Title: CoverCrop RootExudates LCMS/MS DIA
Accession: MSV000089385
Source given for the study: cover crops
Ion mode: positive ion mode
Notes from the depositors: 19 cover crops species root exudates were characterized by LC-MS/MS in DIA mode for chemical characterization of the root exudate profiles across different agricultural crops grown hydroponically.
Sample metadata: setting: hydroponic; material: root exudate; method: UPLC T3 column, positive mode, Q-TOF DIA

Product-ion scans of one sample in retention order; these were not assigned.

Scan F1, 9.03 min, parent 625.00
80.974 (rel. 23), 84.960 (rel. 5), 98.984 (rel. 100), 250.216 (rel. 5), 262.217 (rel. 5), 279.094 (rel. 5), 289.154 (rel. 99), 290.158 (rel. 11), 296.295 (rel. 17), 319.224 (rel. 5), 327.157 (rel. 17), 439.229 (rel. 47), 440.234 (rel. 10), 529.240 (rel. 11)

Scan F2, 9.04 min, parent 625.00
80.974 (rel. 22), 84.960 (rel. 6), 98.984 (rel. 100), 262.217 (rel. 5), 279.094 (rel. 6), 289.154 (rel. 99), 290.158 (rel. 12), 296.295 (rel. 20), 319.224 (rel. 5), 327.157 (rel. 12), 367.153 (rel. 5), 439.230 (rel. 45), 440.234 (rel. 10), 529.241 (rel. 11)

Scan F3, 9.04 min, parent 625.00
80.974 (rel. 22), 84.960 (rel. 7), 98.984 (rel. 100), 250.217 (rel. 6), 279.093 (rel. 6), 289.154 (rel. 93), 290.158 (rel. 11), 296.294 (rel. 23), 319.225 (rel. 6), 327.157 (rel. 8), 367.152 (rel. 11), 439.230 (rel. 45), 440.233 (rel. 9), 529.240 (rel. 12)

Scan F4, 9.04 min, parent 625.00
80.974 (rel. 20), 84.960 (rel. 9), 98.984 (rel. 100), 201.047 (rel. 9), 262.217 (rel. 8), 279.093 (rel. 9), 289.154 (rel. 87), 290.158 (rel. 9), 296.295 (rel. 29), 319.225 (rel. 7), 367.152 (rel. 21), 439.230 (rel. 53), 440.234 (rel. 11), 529.241 (rel. 12)

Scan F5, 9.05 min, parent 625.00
80.974 (rel. 22), 84.960 (rel. 13), 98.984 (rel. 100), 201.046 (rel. 12), 250.217 (rel. 13), 262.217 (rel. 12), 279.093 (rel. 12), 289.154 (rel. 83), 296.295 (rel. 42), 361.136 (rel. 14), 367.152 (rel. 47), 439.230 (rel. 79), 440.233 (rel. 16), 529.241 (rel. 15)

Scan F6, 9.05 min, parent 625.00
80.974 (rel. 19), 84.960 (rel. 16), 98.984 (rel. 88), 201.046 (rel. 15), 262.217 (rel. 16), 279.094 (rel. 19), 289.154 (rel. 63), 296.295 (rel. 42), 319.225 (rel. 16), 343.224 (rel. 18), 361.135 (rel. 28), 367.152 (rel. 82), 439.230 (rel. 100), 440.234 (rel. 20)

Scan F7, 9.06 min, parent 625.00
84.960 (rel. 15), 98.984 (rel. 53), 201.047 (rel. 16), 250.217 (rel. 14), 262.218 (rel. 15), 279.093 (rel. 16), 289.154 (rel. 37), 296.295 (rel. 31), 319.225 (rel. 15), 343.224 (rel. 21), 361.136 (rel. 33), 367.152 (rel. 100), 439.230 (rel. 96), 440.234 (rel. 19)

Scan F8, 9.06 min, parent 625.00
98.984 (rel. 35), 201.046 (rel. 17), 250.217 (rel. 12), 262.217 (rel. 12), 279.094 (rel. 18), 289.154 (rel. 20), 296.295 (rel. 16), 319.225 (rel. 13), 343.225 (rel. 17), 361.136 (rel. 33), 367.152 (rel. 100), 368.156 (rel. 13), 439.230 (rel. 84), 440.235 (rel. 17)

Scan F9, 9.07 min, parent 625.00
84.960 (rel. 11), 98.984 (rel. 22), 201.046 (rel. 15), 250.217 (rel. 11), 262.217 (rel. 13), 279.094 (rel. 14), 289.155 (rel. 15), 319.225 (rel. 13), 343.225 (rel. 16), 361.136 (rel. 36), 367.152 (rel. 100), 368.156 (rel. 13), 439.230 (rel. 75), 440.234 (rel. 14)

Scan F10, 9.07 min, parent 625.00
84.960 (rel. 11), 98.984 (rel. 17), 201.047 (rel. 11), 250.216 (rel. 9), 262.217 (rel. 13), 279.093 (rel. 12), 289.155 (rel. 11), 319.225 (rel. 12), 343.225 (rel. 10), 361.136 (rel. 35), 367.152 (rel. 100), 368.155 (rel. 14), 439.230 (rel. 66), 440.234 (rel. 12)

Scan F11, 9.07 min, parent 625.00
84.960 (rel. 11), 98.984 (rel. 14), 201.047 (rel. 14), 250.216 (rel. 11), 262.217 (rel. 10), 279.094 (rel. 15), 289.155 (rel. 9), 319.224 (rel. 11), 361.136 (rel. 37), 367.152 (rel. 100), 368.156 (rel. 14), 439.230 (rel. 59), 440.233 (rel. 12), 529.242 (rel. 9)

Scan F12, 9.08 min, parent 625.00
84.960 (rel. 12), 98.984 (rel. 13), 201.047 (rel. 13), 250.217 (rel. 10), 262.216 (rel. 11), 279.093 (rel. 15), 289.155 (rel. 9), 319.225 (rel. 12), 361.136 (rel. 35), 367.153 (rel. 100), 368.156 (rel. 15), 439.231 (rel. 56), 440.234 (rel. 11), 529.241 (rel. 10)

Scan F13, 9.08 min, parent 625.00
84.960 (rel. 12), 98.984 (rel. 13), 201.047 (rel. 14), 250.216 (rel. 10), 262.218 (rel. 12), 279.093 (rel. 14), 319.225 (rel. 12), 361.136 (rel. 34), 367.153 (rel. 100), 368.157 (rel. 15), 401.193 (rel. 10), 439.230 (rel. 57), 440.234 (rel. 12), 605.387 (rel. 9)

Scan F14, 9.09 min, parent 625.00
84.960 (rel. 13), 98.984 (rel. 12), 201.047 (rel. 14), 250.217 (rel. 12), 262.217 (rel. 13), 279.094 (rel. 15), 319.225 (rel. 12), 361.136 (rel. 36), 367.153 (rel. 100), 368.156 (rel. 13), 401.194 (rel. 17), 439.230 (rel. 69), 440.235 (rel. 12), 605.388 (rel. 12)

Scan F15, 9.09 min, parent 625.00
84.960 (rel. 15), 98.984 (rel. 13), 201.046 (rel. 19), 250.217 (rel. 16), 262.218 (rel. 15), 279.094 (rel. 20), 319.225 (rel. 16), 361.136 (rel. 31), 367.153 (rel. 100), 368.156 (rel. 12), 401.194 (rel. 21), 439.230 (rel. 89), 440.233 (rel. 19), 605.387 (rel. 15)

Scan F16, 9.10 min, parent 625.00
84.959 (rel. 16), 98.984 (rel. 11), 201.046 (rel. 16), 250.217 (rel. 14), 262.216 (rel. 12), 279.093 (rel. 18), 319.225 (rel. 14), 361.136 (rel. 25), 367.152 (rel. 81), 368.156 (rel. 10), 401.194 (rel. 21), 439.230 (rel. 100), 440.233 (rel. 20), 605.387 (rel. 14)

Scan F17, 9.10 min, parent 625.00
84.960 (rel. 15), 98.984 (rel. 10), 201.047 (rel. 17), 250.217 (rel. 11), 262.218 (rel. 12), 279.093 (rel. 14), 319.225 (rel. 13), 361.136 (rel. 17), 367.152 (rel. 56), 368.156 (rel. 8), 401.193 (rel. 18), 439.230 (rel. 100), 440.234 (rel. 21), 605.387 (rel. 13)

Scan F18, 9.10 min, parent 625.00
84.960 (rel. 13), 98.985 (rel. 9), 201.048 (rel. 18), 250.218 (rel. 12), 262.217 (rel. 12), 279.093 (rel. 17), 319.226 (rel. 12), 361.136 (rel. 11), 367.153 (rel. 44), 401.194 (rel. 12), 439.230 (rel. 100), 440.234 (rel. 20), 529.240 (rel. 8), 605.387 (rel. 14)

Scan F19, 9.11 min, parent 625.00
84.960 (rel. 14), 98.984 (rel. 9), 201.047 (rel. 15), 250.217 (rel. 11), 262.217 (rel. 12), 279.094 (rel. 15), 319.225 (rel. 12), 361.137 (rel. 10), 367.152 (rel. 37), 401.193 (rel. 9), 439.230 (rel. 100), 440.235 (rel. 21), 529.244 (rel. 9), 605.388 (rel. 13)

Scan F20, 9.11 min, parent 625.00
84.960 (rel. 16), 98.985 (rel. 9), 100.076 (rel. 7), 201.047 (rel. 14), 250.217 (rel. 11), 262.217 (rel. 10), 279.094 (rel. 16), 319.225 (rel. 11), 367.152 (rel. 25), 415.209 (rel. 9), 439.230 (rel. 100), 440.234 (rel. 19), 529.242 (rel. 10), 605.387 (rel. 13)

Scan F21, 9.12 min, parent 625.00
84.960 (rel. 14), 98.984 (rel. 7), 201.047 (rel. 17), 250.217 (rel. 10), 262.217 (rel. 13), 264.232 (rel. 8), 279.093 (rel. 16), 319.225 (rel. 13), 367.153 (rel. 23), 415.210 (rel. 22), 439.230 (rel. 100), 440.234 (rel. 22), 529.240 (rel. 15), 605.388 (rel. 13)

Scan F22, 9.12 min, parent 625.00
84.960 (rel. 16), 201.047 (rel. 16), 250.217 (rel. 10), 262.217 (rel. 12), 264.232 (rel. 9), 279.094 (rel. 15), 319.225 (rel. 13), 367.153 (rel. 16), 415.210 (rel. 34), 416.213 (rel. 8), 439.231 (rel. 100), 440.234 (rel. 19), 529.241 (rel. 17), 605.387 (rel. 11)

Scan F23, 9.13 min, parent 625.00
84.960 (rel. 16), 201.047 (rel. 15), 250.217 (rel. 9), 262.218 (rel. 12), 279.094 (rel. 17), 319.225 (rel. 13), 367.152 (rel. 12), 401.194 (rel. 9), 415.209 (rel. 53), 416.212 (rel. 11), 439.230 (rel. 100), 440.234 (rel. 20), 529.241 (rel. 23), 605.388 (rel. 13)

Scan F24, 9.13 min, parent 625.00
84.960 (rel. 14), 201.046 (rel. 14), 250.218 (rel. 9), 262.218 (rel. 11), 279.094 (rel. 15), 319.226 (rel. 12), 367.153 (rel. 9), 401.194 (rel. 9), 415.210 (rel. 64), 416.214 (rel. 15), 439.231 (rel. 100), 440.234 (rel. 20), 529.242 (rel. 29), 605.388 (rel. 10)

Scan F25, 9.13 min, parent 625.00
84.960 (rel. 14), 201.047 (rel. 13), 250.217 (rel. 8), 262.217 (rel. 9), 264.233 (rel. 10), 279.094 (rel. 13), 319.225 (rel. 12), 401.194 (rel. 12), 415.209 (rel. 75), 416.212 (rel. 15), 439.230 (rel. 100), 440.234 (rel. 20), 529.241 (rel. 30), 605.388 (rel. 10)

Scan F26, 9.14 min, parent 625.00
84.960 (rel. 14), 201.047 (rel. 13), 250.218 (rel. 9), 262.217 (rel. 10), 264.233 (rel. 9), 279.094 (rel. 15), 319.225 (rel. 12), 342.316 (rel. 11), 401.194 (rel. 14), 415.210 (rel. 75), 416.213 (rel. 15), 439.231 (rel. 100), 440.234 (rel. 20), 529.242 (rel. 33)

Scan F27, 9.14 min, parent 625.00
84.960 (rel. 14), 201.047 (rel. 14), 250.216 (rel. 9), 262.216 (rel. 9), 279.094 (rel. 15), 319.225 (rel. 13), 342.316 (rel. 16), 401.193 (rel. 18), 415.209 (rel. 64), 416.212 (rel. 12), 439.231 (rel. 100), 440.234 (rel. 20), 529.241 (rel. 32), 530.246 (rel. 8)

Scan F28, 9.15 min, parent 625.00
84.960 (rel. 15), 201.047 (rel. 14), 250.218 (rel. 9), 264.233 (rel. 8), 279.095 (rel. 13), 319.225 (rel. 12), 342.316 (rel. 25), 401.194 (rel. 20), 415.209 (rel. 51), 416.213 (rel. 10), 439.230 (rel. 100), 440.234 (rel. 19), 525.267 (rel. 10), 529.241 (rel. 30)

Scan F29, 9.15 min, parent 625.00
84.960 (rel. 16), 201.047 (rel. 15), 210.088 (rel. 8), 250.217 (rel. 10), 262.217 (rel. 10), 279.094 (rel. 15), 319.225 (rel. 13), 342.316 (rel. 30), 401.194 (rel. 25), 415.209 (rel. 37), 439.231 (rel. 100), 440.234 (rel. 20), 525.267 (rel. 14), 529.242 (rel. 29)

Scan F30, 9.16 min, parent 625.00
84.960 (rel. 16), 201.047 (rel. 16), 210.087 (rel. 12), 262.217 (rel. 10), 264.233 (rel. 10), 279.094 (rel. 18), 319.225 (rel. 14), 342.316 (rel. 38), 401.194 (rel. 31), 415.209 (rel. 25), 439.231 (rel. 100), 440.234 (rel. 19), 525.269 (rel. 21), 529.241 (rel. 33)

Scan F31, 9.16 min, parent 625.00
84.960 (rel. 19), 201.047 (rel. 19), 210.087 (rel. 15), 250.217 (rel. 11), 264.233 (rel. 12), 279.095 (rel. 18), 319.225 (rel. 18), 342.316 (rel. 41), 401.194 (rel. 30), 415.209 (rel. 20), 439.231 (rel. 100), 440.235 (rel. 23), 525.268 (rel. 26), 529.241 (rel. 39)

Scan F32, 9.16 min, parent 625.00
84.960 (rel. 21), 201.047 (rel. 20), 210.087 (rel. 21), 262.218 (rel. 12), 264.234 (rel. 12), 279.094 (rel. 21), 319.225 (rel. 16), 342.316 (rel. 34), 401.194 (rel. 31), 415.210 (rel. 20), 439.231 (rel. 100), 440.235 (rel. 21), 525.268 (rel. 33), 529.241 (rel. 46)

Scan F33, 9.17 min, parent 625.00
84.960 (rel. 24), 201.047 (rel. 22), 210.087 (rel. 29), 264.232 (rel. 17), 279.094 (rel. 23), 319.224 (rel. 23), 342.317 (rel. 36), 401.194 (rel. 27), 415.209 (rel. 25), 439.230 (rel. 100), 440.234 (rel. 20), 525.267 (rel. 43), 529.241 (rel. 61), 530.246 (rel. 14)

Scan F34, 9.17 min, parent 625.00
84.960 (rel. 29), 201.047 (rel. 22), 210.086 (rel. 36), 264.233 (rel. 18), 279.094 (rel. 24), 319.225 (rel. 24), 342.316 (rel. 30), 401.194 (rel. 24), 415.209 (rel. 35), 439.231 (rel. 100), 440.235 (rel. 19), 525.268 (rel. 48), 529.242 (rel. 82), 530.245 (rel. 18)

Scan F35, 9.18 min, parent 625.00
84.960 (rel. 31), 201.047 (rel. 29), 210.087 (rel. 40), 264.233 (rel. 19), 279.094 (rel. 29), 319.225 (rel. 30), 342.316 (rel. 28), 401.194 (rel. 17), 415.209 (rel. 41), 439.231 (rel. 98), 440.235 (rel. 17), 525.267 (rel. 59), 529.242 (rel. 100), 530.245 (rel. 23)

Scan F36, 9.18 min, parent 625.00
84.960 (rel. 26), 201.047 (rel. 27), 210.087 (rel. 36), 262.218 (rel. 16), 264.233 (rel. 18), 279.094 (rel. 27), 319.225 (rel. 27), 321.241 (rel. 16), 342.316 (rel. 21), 415.209 (rel. 37), 439.231 (rel. 79), 525.267 (rel. 56), 529.241 (rel. 100), 530.246 (rel. 23)

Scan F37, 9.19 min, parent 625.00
84.960 (rel. 24), 201.047 (rel. 25), 210.087 (rel. 34), 262.217 (rel. 14), 264.233 (rel. 18), 279.094 (rel. 23), 319.224 (rel. 24), 342.317 (rel. 16), 415.209 (rel. 28), 439.231 (rel. 68), 459.356 (rel. 28), 525.267 (rel. 50), 529.241 (rel. 100), 530.244 (rel. 23)

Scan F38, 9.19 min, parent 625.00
84.960 (rel. 25), 201.047 (rel. 25), 210.086 (rel. 33), 262.218 (rel. 13), 264.232 (rel. 20), 276.233 (rel. 13), 279.093 (rel. 25), 319.224 (rel. 23), 415.209 (rel. 20), 439.231 (rel. 64), 459.356 (rel. 40), 525.267 (rel. 51), 529.241 (rel. 100), 530.245 (rel. 25)

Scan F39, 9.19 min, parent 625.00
84.960 (rel. 24), 201.047 (rel. 23), 210.087 (rel. 26), 264.233 (rel. 17), 279.094 (rel. 24), 319.225 (rel. 24), 401.195 (rel. 13), 439.231 (rel. 69), 440.235 (rel. 14), 459.356 (rel. 51), 460.360 (rel. 13), 525.268 (rel. 45), 529.241 (rel. 100), 530.245 (rel. 25)

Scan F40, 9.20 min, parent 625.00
84.960 (rel. 23), 201.047 (rel. 20), 210.087 (rel. 26), 264.232 (rel. 16), 279.095 (rel. 20), 319.225 (rel. 22), 401.194 (rel. 15), 439.231 (rel. 79), 440.235 (rel. 15), 459.357 (rel. 57), 525.268 (rel. 37), 529.241 (rel. 100), 530.244 (rel. 22), 611.305 (rel. 16)

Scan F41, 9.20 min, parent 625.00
84.960 (rel. 22), 201.046 (rel. 23), 210.087 (rel. 25), 264.233 (rel. 18), 279.094 (rel. 26), 319.224 (rel. 22), 401.195 (rel. 20), 439.231 (rel. 99), 440.235 (rel. 20), 459.356 (rel. 49), 525.268 (rel. 34), 529.241 (rel. 100), 530.245 (rel. 23), 611.305 (rel. 22)

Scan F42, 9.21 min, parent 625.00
84.960 (rel. 21), 201.047 (rel. 19), 210.087 (rel. 20), 279.094 (rel. 21), 319.224 (rel. 21), 365.137 (rel. 16), 401.193 (rel. 22), 439.230 (rel. 100), 440.235 (rel. 21), 459.356 (rel. 33), 525.269 (rel. 32), 529.241 (rel. 96), 530.246 (rel. 24), 611.305 (rel. 22)

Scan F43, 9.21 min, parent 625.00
84.960 (rel. 19), 201.047 (rel. 20), 210.087 (rel. 19), 279.094 (rel. 21), 319.225 (rel. 18), 365.136 (rel. 16), 401.194 (rel. 19), 439.230 (rel. 100), 440.235 (rel. 20), 459.355 (rel. 21), 525.268 (rel. 30), 529.241 (rel. 90), 530.245 (rel. 21), 611.304 (rel. 26)

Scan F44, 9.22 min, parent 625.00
84.960 (rel. 23), 201.047 (rel. 26), 210.087 (rel. 20), 264.232 (rel. 16), 279.094 (rel. 27), 319.225 (rel. 20), 365.138 (rel. 17), 401.194 (rel. 19), 439.230 (rel. 97), 440.234 (rel. 21), 525.267 (rel. 31), 529.241 (rel. 100), 530.245 (rel. 24), 611.303 (rel. 23)

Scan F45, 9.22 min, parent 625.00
84.960 (rel. 25), 201.047 (rel. 19), 210.086 (rel. 20), 264.232 (rel. 19), 279.094 (rel. 20), 319.223 (rel. 21), 365.138 (rel. 16), 401.193 (rel. 13), 439.230 (rel. 84), 440.236 (rel. 18), 525.268 (rel. 36), 529.241 (rel. 100), 530.246 (rel. 25), 611.304 (rel. 25)

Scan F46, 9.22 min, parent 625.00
84.960 (rel. 25), 100.076 (rel. 11), 201.047 (rel. 26), 210.087 (rel. 22), 264.233 (rel. 21), 276.233 (rel. 16), 279.094 (rel. 24), 319.225 (rel. 25), 439.230 (rel. 69), 440.235 (rel. 13), 525.268 (rel. 39), 529.241 (rel. 100), 530.245 (rel. 23), 611.305 (rel. 28)

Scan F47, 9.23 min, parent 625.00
84.960 (rel. 26), 201.047 (rel. 27), 210.087 (rel. 23), 262.160 (rel. 14), 262.217 (rel. 12), 264.232 (rel. 26), 276.233 (rel. 18), 279.095 (rel. 31), 319.225 (rel. 30), 439.231 (rel. 58), 525.268 (rel. 43), 529.241 (rel. 100), 530.247 (rel. 22), 611.304 (rel. 32)

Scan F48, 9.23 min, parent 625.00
84.960 (rel. 32), 201.048 (rel. 32), 210.087 (rel. 23), 262.160 (rel. 15), 264.233 (rel. 25), 276.234 (rel. 20), 279.095 (rel. 33), 319.225 (rel. 38), 415.210 (rel. 27), 439.230 (rel. 55), 525.267 (rel. 41), 529.241 (rel. 100), 530.246 (rel. 23), 611.304 (rel. 39)

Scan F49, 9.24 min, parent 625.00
84.960 (rel. 41), 201.047 (rel. 44), 210.086 (rel. 22), 262.159 (rel. 22), 264.232 (rel. 37), 276.232 (rel. 25), 279.094 (rel. 43), 319.225 (rel. 51), 415.210 (rel. 80), 439.231 (rel. 66), 525.268 (rel. 47), 529.242 (rel. 100), 530.246 (rel. 22), 611.303 (rel. 51)

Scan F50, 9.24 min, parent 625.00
84.960 (rel. 30), 201.048 (rel. 28), 210.088 (rel. 14), 262.160 (rel. 17), 264.232 (rel. 27), 276.233 (rel. 18), 279.094 (rel. 27), 319.225 (rel. 37), 415.210 (rel. 100), 416.214 (rel. 18), 439.232 (rel. 49), 525.269 (rel. 28), 529.241 (rel. 61), 611.304 (rel. 34)

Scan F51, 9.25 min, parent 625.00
84.960 (rel. 21), 100.076 (rel. 10), 201.047 (rel. 18), 262.161 (rel. 9), 264.234 (rel. 20), 276.233 (rel. 15), 279.094 (rel. 20), 319.225 (rel. 22), 415.209 (rel. 100), 416.213 (rel. 21), 439.230 (rel. 40), 525.268 (rel. 17), 529.242 (rel. 38), 611.305 (rel. 19)

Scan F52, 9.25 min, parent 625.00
84.960 (rel. 15), 201.047 (rel. 17), 251.145 (rel. 8), 262.159 (rel. 8), 264.233 (rel. 15), 276.232 (rel. 10), 279.094 (rel. 17), 319.225 (rel. 16), 415.209 (rel. 100), 416.213 (rel. 22), 439.232 (rel. 31), 525.269 (rel. 11), 529.241 (rel. 26), 611.305 (rel. 12)

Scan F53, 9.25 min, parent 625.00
84.960 (rel. 13), 201.047 (rel. 13), 251.143 (rel. 7), 264.233 (rel. 12), 276.233 (rel. 8), 279.094 (rel. 13), 319.225 (rel. 12), 397.220 (rel. 7), 415.209 (rel. 100), 416.212 (rel. 25), 439.232 (rel. 27), 525.269 (rel. 8), 529.241 (rel. 24), 611.305 (rel. 9)

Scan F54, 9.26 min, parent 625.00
84.960 (rel. 10), 201.046 (rel. 8), 251.145 (rel. 7), 264.233 (rel. 9), 276.233 (rel. 8), 279.094 (rel. 9), 319.226 (rel. 9), 397.219 (rel. 8), 415.210 (rel. 100), 416.213 (rel. 23), 439.232 (rel. 21), 529.242 (rel. 24), 530.247 (rel. 7), 611.304 (rel. 7)

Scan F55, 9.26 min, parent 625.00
84.960 (rel. 9), 158.155 (rel. 8), 201.047 (rel. 9), 251.144 (rel. 8), 264.233 (rel. 9), 276.233 (rel. 8), 279.093 (rel. 10), 319.225 (rel. 8), 397.219 (rel. 9), 415.209 (rel. 100), 416.212 (rel. 22), 439.232 (rel. 18), 529.241 (rel. 24), 611.305 (rel. 7)

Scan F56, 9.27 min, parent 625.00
84.960 (rel. 8), 158.155 (rel. 13), 201.047 (rel. 9), 251.144 (rel. 7), 264.233 (rel. 10), 279.094 (rel. 9), 319.227 (rel. 7), 357.147 (rel. 8), 397.220 (rel. 11), 415.209 (rel. 100), 416.213 (rel. 21), 439.233 (rel. 14), 529.241 (rel. 24), 611.305 (rel. 7)

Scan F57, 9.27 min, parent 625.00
84.960 (rel. 8), 158.154 (rel. 22), 201.047 (rel. 9), 264.233 (rel. 10), 276.234 (rel. 8), 279.094 (rel. 10), 319.225 (rel. 8), 357.147 (rel. 12), 397.220 (rel. 12), 415.209 (rel. 100), 416.213 (rel. 23), 439.234 (rel. 11), 529.241 (rel. 22), 611.305 (rel. 8)

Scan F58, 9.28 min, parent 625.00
84.960 (rel. 9), 158.154 (rel. 32), 201.046 (rel. 9), 240.233 (rel. 9), 264.233 (rel. 11), 279.094 (rel. 10), 319.226 (rel. 8), 357.148 (rel. 18), 397.219 (rel. 12), 415.209 (rel. 100), 416.213 (rel. 21), 439.236 (rel. 10), 529.242 (rel. 22), 611.304 (rel. 8)

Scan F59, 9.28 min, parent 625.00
84.960 (rel. 11), 158.154 (rel. 43), 201.047 (rel. 11), 240.233 (rel. 13), 264.234 (rel. 14), 276.234 (rel. 10), 279.094 (rel. 14), 319.225 (rel. 12), 357.147 (rel. 28), 397.220 (rel. 12), 415.209 (rel. 100), 416.213 (rel. 21), 439.240 (rel. 12), 529.241 (rel. 20)

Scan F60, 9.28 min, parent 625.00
84.960 (rel. 15), 158.154 (rel. 53), 201.047 (rel. 17), 240.233 (rel. 17), 264.233 (rel. 18), 276.232 (rel. 13), 279.093 (rel. 16), 319.225 (rel. 13), 357.147 (rel. 40), 415.210 (rel. 100), 416.213 (rel. 20), 439.239 (rel. 14), 529.242 (rel. 22), 611.304 (rel. 11)

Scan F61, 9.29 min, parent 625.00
84.960 (rel. 17), 158.155 (rel. 50), 201.047 (rel. 17), 264.233 (rel. 19), 276.233 (rel. 15), 279.094 (rel. 17), 313.235 (rel. 17), 319.225 (rel. 17), 351.131 (rel. 16), 357.148 (rel. 58), 415.210 (rel. 100), 416.214 (rel. 20), 439.241 (rel. 20), 529.242 (rel. 25)

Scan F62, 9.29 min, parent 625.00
84.960 (rel. 21), 158.154 (rel. 41), 201.047 (rel. 24), 264.233 (rel. 24), 276.234 (rel. 21), 279.095 (rel. 22), 319.226 (rel. 22), 357.148 (rel. 77), 358.366 (rel. 38), 415.209 (rel. 100), 416.215 (rel. 23), 439.241 (rel. 24), 457.220 (rel. 21), 529.243 (rel. 27)

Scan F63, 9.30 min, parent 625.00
84.960 (rel. 25), 158.155 (rel. 33), 201.047 (rel. 29), 264.233 (rel. 30), 276.233 (rel. 27), 279.094 (rel. 30), 313.235 (rel. 25), 319.225 (rel. 26), 357.147 (rel. 95), 358.367 (rel. 78), 415.209 (rel. 100), 439.242 (rel. 37), 457.220 (rel. 48), 529.242 (rel. 26)

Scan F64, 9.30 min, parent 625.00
84.960 (rel. 22), 201.047 (rel. 22), 264.233 (rel. 30), 279.094 (rel. 24), 313.235 (rel. 22), 319.225 (rel. 21), 351.132 (rel. 22), 357.147 (rel. 88), 358.368 (rel. 100), 359.371 (rel. 21), 415.210 (rel. 87), 439.243 (rel. 37), 457.220 (rel. 59), 529.241 (rel. 20)

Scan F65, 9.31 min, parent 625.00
84.960 (rel. 21), 201.046 (rel. 25), 235.169 (rel. 19), 264.232 (rel. 28), 276.233 (rel. 20), 279.094 (rel. 23), 319.226 (rel. 18), 351.130 (rel. 20), 357.148 (rel. 74), 358.368 (rel. 100), 359.372 (rel. 18), 415.209 (rel. 69), 439.243 (rel. 37), 457.220 (rel. 68)

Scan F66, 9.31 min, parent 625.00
84.960 (rel. 22), 201.047 (rel. 23), 235.170 (rel. 48), 262.145 (rel. 37), 264.233 (rel. 32), 276.233 (rel. 23), 279.094 (rel. 26), 351.131 (rel. 22), 357.148 (rel. 82), 358.368 (rel. 100), 359.371 (rel. 22), 415.210 (rel. 81), 439.244 (rel. 45), 457.221 (rel. 84)

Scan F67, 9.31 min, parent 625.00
84.960 (rel. 26), 201.046 (rel. 27), 235.170 (rel. 100), 262.145 (rel. 82), 264.233 (rel. 41), 277.181 (rel. 31), 319.225 (rel. 26), 322.312 (rel. 30), 351.131 (rel. 27), 357.147 (rel. 90), 358.368 (rel. 94), 415.209 (rel. 78), 439.244 (rel. 54), 457.220 (rel. 98)

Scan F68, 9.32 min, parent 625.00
179.107 (rel. 27), 201.047 (rel. 16), 235.170 (rel. 100), 262.144 (rel. 71), 264.233 (rel. 22), 277.180 (rel. 29), 279.094 (rel. 17), 319.224 (rel. 17), 322.311 (rel. 23), 357.148 (rel. 51), 358.367 (rel. 37), 415.209 (rel. 43), 439.245 (rel. 34), 457.220 (rel. 51)

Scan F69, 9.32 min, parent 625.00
179.107 (rel. 29), 235.170 (rel. 100), 236.173 (rel. 15), 246.113 (rel. 14), 247.120 (rel. 15), 262.145 (rel. 78), 264.233 (rel. 15), 277.180 (rel. 28), 322.312 (rel. 15), 357.148 (rel. 35), 358.367 (rel. 15), 415.209 (rel. 23), 439.245 (rel. 25), 457.221 (rel. 32)

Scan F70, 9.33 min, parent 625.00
179.106 (rel. 26), 235.170 (rel. 100), 236.173 (rel. 15), 246.113 (rel. 15), 247.121 (rel. 14), 262.145 (rel. 76), 263.149 (rel. 12), 264.234 (rel. 12), 277.180 (rel. 27), 322.310 (rel. 13), 357.147 (rel. 26), 415.210 (rel. 14), 439.246 (rel. 20), 457.220 (rel. 19)

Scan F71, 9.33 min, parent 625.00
179.107 (rel. 30), 235.170 (rel. 100), 236.173 (rel. 16), 246.113 (rel. 14), 247.120 (rel. 14), 262.145 (rel. 75), 263.149 (rel. 13), 264.233 (rel. 10), 277.181 (rel. 27), 322.311 (rel. 9), 357.148 (rel. 23), 439.245 (rel. 18), 457.222 (rel. 11), 611.304 (rel. 9)

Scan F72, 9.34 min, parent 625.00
161.097 (rel. 8), 179.107 (rel. 29), 235.170 (rel. 100), 236.173 (rel. 16), 246.113 (rel. 14), 247.121 (rel. 13), 262.145 (rel. 73), 263.148 (rel. 13), 264.234 (rel. 10), 277.181 (rel. 28), 319.226 (rel. 9), 357.148 (rel. 24), 439.246 (rel. 17), 611.305 (rel. 12)

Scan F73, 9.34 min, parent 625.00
179.107 (rel. 29), 235.170 (rel. 100), 236.173 (rel. 15), 246.113 (rel. 14), 247.121 (rel. 14), 262.145 (rel. 77), 263.149 (rel. 14), 264.233 (rel. 12), 276.233 (rel. 9), 277.180 (rel. 27), 319.224 (rel. 9), 357.148 (rel. 27), 439.245 (rel. 20), 611.304 (rel. 15)

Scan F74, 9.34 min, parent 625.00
179.106 (rel. 27), 235.170 (rel. 100), 236.173 (rel. 15), 246.113 (rel. 15), 247.120 (rel. 14), 262.145 (rel. 78), 263.149 (rel. 13), 264.233 (rel. 15), 277.180 (rel. 28), 279.094 (rel. 13), 319.225 (rel. 14), 357.148 (rel. 35), 439.245 (rel. 25), 611.305 (rel. 24)

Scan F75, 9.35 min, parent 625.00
84.960 (rel. 17), 179.107 (rel. 27), 201.047 (rel. 19), 235.170 (rel. 100), 262.145 (rel. 79), 264.233 (rel. 25), 276.233 (rel. 19), 277.180 (rel. 28), 279.094 (rel. 19), 319.225 (rel. 21), 351.132 (rel. 16), 357.148 (rel. 50), 439.246 (rel. 32), 611.304 (rel. 40)

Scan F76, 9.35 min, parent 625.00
201.047 (rel. 29), 235.169 (rel. 100), 262.145 (rel. 79), 264.234 (rel. 38), 276.234 (rel. 37), 277.180 (rel. 26), 279.094 (rel. 29), 319.225 (rel. 36), 324.327 (rel. 26), 326.378 (rel. 31), 351.132 (rel. 27), 357.148 (rel. 88), 439.245 (rel. 46), 611.305 (rel. 73)

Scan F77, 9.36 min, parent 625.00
84.960 (rel. 30), 201.047 (rel. 36), 235.169 (rel. 53), 262.145 (rel. 44), 264.233 (rel. 45), 276.233 (rel. 36), 279.094 (rel. 34), 319.225 (rel. 36), 324.327 (rel. 37), 351.132 (rel. 34), 357.148 (rel. 100), 415.209 (rel. 43), 439.246 (rel. 43), 611.304 (rel. 76)

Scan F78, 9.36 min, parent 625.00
84.960 (rel. 28), 201.046 (rel. 34), 235.170 (rel. 26), 264.233 (rel. 42), 276.232 (rel. 39), 279.094 (rel. 34), 319.225 (rel. 36), 324.327 (rel. 56), 351.131 (rel. 32), 357.147 (rel. 100), 365.137 (rel. 24), 415.209 (rel. 68), 439.246 (rel. 35), 611.304 (rel. 76)

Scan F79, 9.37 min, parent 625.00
84.960 (rel. 30), 201.046 (rel. 37), 264.233 (rel. 44), 276.232 (rel. 38), 279.094 (rel. 41), 319.225 (rel. 36), 324.326 (rel. 77), 351.131 (rel. 33), 357.147 (rel. 99), 365.136 (rel. 35), 369.384 (rel. 27), 415.210 (rel. 100), 439.244 (rel. 28), 611.303 (rel. 81)

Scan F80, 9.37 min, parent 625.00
84.960 (rel. 22), 201.046 (rel. 24), 264.233 (rel. 33), 276.233 (rel. 30), 279.095 (rel. 30), 319.225 (rel. 27), 324.327 (rel. 63), 351.130 (rel. 23), 357.148 (rel. 76), 365.137 (rel. 38), 369.384 (rel. 23), 415.210 (rel. 100), 416.213 (rel. 21), 611.305 (rel. 59)

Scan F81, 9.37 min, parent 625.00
84.960 (rel. 15), 201.047 (rel. 19), 264.232 (rel. 22), 276.233 (rel. 22), 279.095 (rel. 19), 319.225 (rel. 19), 324.326 (rel. 46), 351.131 (rel. 17), 357.147 (rel. 56), 365.137 (rel. 35), 369.385 (rel. 15), 415.210 (rel. 100), 416.214 (rel. 20), 611.304 (rel. 50)

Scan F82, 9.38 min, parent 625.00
201.047 (rel. 18), 264.233 (rel. 21), 276.233 (rel. 19), 279.094 (rel. 18), 319.225 (rel. 17), 324.327 (rel. 35), 351.130 (rel. 15), 357.147 (rel. 51), 365.137 (rel. 39), 369.384 (rel. 15), 415.209 (rel. 100), 416.213 (rel. 23), 433.199 (rel. 13), 611.305 (rel. 47)

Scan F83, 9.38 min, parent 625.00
84.960 (rel. 13), 201.047 (rel. 17), 264.234 (rel. 20), 276.232 (rel. 18), 279.095 (rel. 16), 319.224 (rel. 15), 324.326 (rel. 28), 351.131 (rel. 14), 357.148 (rel. 42), 365.136 (rel. 42), 415.210 (rel. 100), 416.212 (rel. 21), 611.304 (rel. 45), 612.308 (rel. 12)

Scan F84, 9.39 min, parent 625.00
84.960 (rel. 13), 201.047 (rel. 15), 260.144 (rel. 11), 264.232 (rel. 18), 276.233 (rel. 19), 279.093 (rel. 15), 319.225 (rel. 15), 324.326 (rel. 21), 357.148 (rel. 44), 365.136 (rel. 45), 415.209 (rel. 100), 416.212 (rel. 22), 611.304 (rel. 48), 612.308 (rel. 13)

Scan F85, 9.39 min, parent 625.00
84.960 (rel. 14), 201.046 (rel. 18), 260.144 (rel. 13), 264.233 (rel. 23), 276.233 (rel. 20), 279.094 (rel. 20), 319.224 (rel. 14), 324.327 (rel. 19), 357.148 (rel. 47), 365.136 (rel. 54), 415.209 (rel. 100), 416.213 (rel. 23), 611.304 (rel. 53), 612.308 (rel. 13)

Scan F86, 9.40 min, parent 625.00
84.960 (rel. 18), 201.047 (rel. 19), 264.232 (rel. 26), 276.233 (rel. 22), 279.094 (rel. 20), 319.225 (rel. 17), 324.326 (rel. 15), 357.147 (rel. 44), 365.136 (rel. 62), 415.209 (rel. 100), 416.213 (rel. 21), 457.220 (rel. 22), 611.304 (rel. 61), 612.308 (rel. 15)

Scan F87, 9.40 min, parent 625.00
84.960 (rel. 20), 201.047 (rel. 22), 260.144 (rel. 17), 264.233 (rel. 31), 276.233 (rel. 27), 279.094 (rel. 24), 319.224 (rel. 19), 357.148 (rel. 52), 365.137 (rel. 74), 415.210 (rel. 100), 416.213 (rel. 19), 457.220 (rel. 35), 611.305 (rel. 71), 612.308 (rel. 19)

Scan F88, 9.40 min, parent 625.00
84.960 (rel. 68), 98.962 (rel. 19), 100.076 (rel. 23), 201.046 (rel. 21), 264.234 (rel. 34), 276.234 (rel. 31), 279.095 (rel. 22), 319.226 (rel. 21), 357.149 (rel. 40), 365.138 (rel. 76), 394.332 (rel. 19), 415.211 (rel. 100), 457.222 (rel. 49), 611.306 (rel. 61)

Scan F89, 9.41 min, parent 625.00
84.960 (rel. 27), 201.047 (rel. 26), 264.233 (rel. 42), 276.233 (rel. 36), 279.094 (rel. 27), 319.225 (rel. 23), 357.148 (rel. 43), 365.137 (rel. 68), 394.330 (rel. 39), 415.209 (rel. 100), 416.214 (rel. 20), 457.220 (rel. 84), 611.305 (rel. 80), 612.308 (rel. 22)

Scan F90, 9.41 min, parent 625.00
84.960 (rel. 28), 201.047 (rel. 29), 264.233 (rel. 41), 276.233 (rel. 38), 279.094 (rel. 28), 319.225 (rel. 23), 357.146 (rel. 32), 365.137 (rel. 53), 394.330 (rel. 57), 415.209 (rel. 100), 457.220 (rel. 99), 458.224 (rel. 22), 611.304 (rel. 82), 612.309 (rel. 21)

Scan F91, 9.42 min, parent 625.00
84.960 (rel. 29), 201.047 (rel. 33), 264.233 (rel. 42), 276.232 (rel. 42), 279.094 (rel. 37), 319.226 (rel. 28), 357.148 (rel. 29), 365.137 (rel. 41), 394.330 (rel. 55), 401.288 (rel. 26), 415.209 (rel. 88), 457.220 (rel. 100), 458.224 (rel. 25), 611.304 (rel. 95)
